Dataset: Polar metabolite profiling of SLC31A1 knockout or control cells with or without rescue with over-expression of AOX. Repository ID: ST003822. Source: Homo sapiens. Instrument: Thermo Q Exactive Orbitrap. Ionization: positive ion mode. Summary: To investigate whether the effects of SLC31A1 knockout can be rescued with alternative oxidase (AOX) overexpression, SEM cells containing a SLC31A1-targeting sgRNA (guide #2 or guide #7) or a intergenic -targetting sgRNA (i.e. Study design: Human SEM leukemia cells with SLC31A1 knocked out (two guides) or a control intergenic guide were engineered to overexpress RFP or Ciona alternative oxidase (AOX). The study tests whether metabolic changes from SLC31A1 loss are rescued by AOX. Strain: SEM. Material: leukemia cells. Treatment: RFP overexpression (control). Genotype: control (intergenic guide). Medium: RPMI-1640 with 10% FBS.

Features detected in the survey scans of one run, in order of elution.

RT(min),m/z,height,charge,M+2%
10.67,257.030,4.0e4,-,-
10.67,125.023,3.8e4,-,-
10.67,126.055,3.8e4,-,-
10.67,309.092,3.6e4,-,-
10.67,431.092,3.1e4,-,-
10.70,448.119,2.2e5,1,-
10.70,312.092,1.6e5,-,-
10.70,175.071,1.3e5,-,-
10.70,313.066,1.1e5,-,-
10.70,331.077,9.9e4,-,-
10.70,231.050,9.2e4,-,-
10.70,345.081,8.8e4,-,-
10.70,334.076,7.9e4,-,-
10.70,362.107,3.4e4,-,-
10.73,141.018,2.6e5,-,-
10.73,295.065,2.5e5,-,-
10.73,128.034,1.5e5,-,-
10.73,258.061,1.4e5,-,-
10.73,447.074,7.7e4,-,-
10.73,464.101,6.9e4,-,-
10.73,387.033,5.8e4,-,-
10.73,398.071,4.3e4,-,-
10.75,589.043,1.9e5,-,-
10.75,387.064,1.8e5,-,-
10.75,737.991,1.2e5,-,-
10.75,529.987,1.1e5,-,-
10.75,164.128,6.1e4,-,-
10.75,358.134,5.2e4,-,-
10.75,351.031,5.1e4,-,-
10.75,286.076,4.7e4,-,-
10.75,393.290,3.8e4,-,-
10.78,339.102,2.0e5,-,-
10.78,155.034,9.3e4,-,-
10.78,567.060,8.3e4,-,-
10.78,405.113,7.8e4,-,-
10.78,348.091,7.1e4,-,-
10.78,589.008,6.2e4,-,-
10.78,180.050,5.8e4,-,-
10.78,458.131,4.3e4,-,-
10.78,137.065,3.5e4,-,-
10.80,529.972,1.9e5,1,-
10.80,570.997,1.7e5,1,-
10.80,155.082,6.2e4,-,-
10.80,391.044,5.9e4,-,-
10.80,215.066,5.1e4,-,-
10.80,826.034,4.6e4,-,-
10.80,311.108,4.4e4,-,-
10.83,97.029,1.9e5,-,-
10.83,97.027,1.0e5,-,-
10.83,809.007,9.1e4,-,-
10.83,912.001,7.6e4,-,-
10.83,468.004,6.2e4,-,-
10.83,830.991,4.6e4,-,-
10.83,127.039,4.4e4,-,-
10.83,227.066,4.2e4,-,-
10.83,464.975,4.0e4,-,-
10.83,769.078,3.7e4,-,-
10.85,381.082,1.6e5,-,-
10.85,265.103,1.6e5,-,-
10.85,335.072,1.4e5,-,-
10.85,448.972,6.5e4,-,-
10.85,399.103,5.8e4,-,-
10.85,207.061,3.8e4,-,-
10.88,480.098,1.1e5,-,-
10.88,442.964,6.0e4,-,-
10.88,316.065,4.7e4,-,-
10.88,444.378,4.0e4,-,-
10.88,407.128,3.3e4,-,-
10.90,463.071,2.6e5,1,-
10.90,280.066,1.9e5,-,-
10.90,463.107,1.1e5,-,-
10.90,485.053,1.1e5,-,-
10.90,317.060,5.1e4,-,-
10.90,404.059,4.9e4,-,-
10.90,438.123,4.0e4,-,-
10.93,310.076,8.3e4,-,-
10.93,159.040,7.9e4,-,-
10.93,334.088,6.8e4,-,-
10.93,292.066,6.3e4,-,-
10.93,321.081,3.9e4,-,-
10.93,179.064,3.5e4,-,-
10.93,308.061,2.9e4,-,-
10.95,247.056,1.8e5,-,-
10.95,199.033,1.6e5,-,-
10.95,152.057,1.4e5,-,-
10.95,333.043,1.3e5,-,-
10.95,370.096,1.1e5,-,-
10.95,164.056,1.0e5,-,-
10.95,359.069,9.4e4,-,-
10.95,363.067,7.9e4,-,-
10.95,297.060,3.6e4,-,-
10.95,233.066,3.5e4,-,-
10.95,452.321,3.4e4,-,-
10.95,95.060,3.3e4,-,-
10.95,172.116,3.3e4,-,-
10.95,140.127,3.0e4,-,-
10.98,303.047,1.2e5,-,-
10.98,386.047,6.3e4,-,-
11.00,524.124,1.8e5,1,-
11.00,538.141,4.4e4,-,-
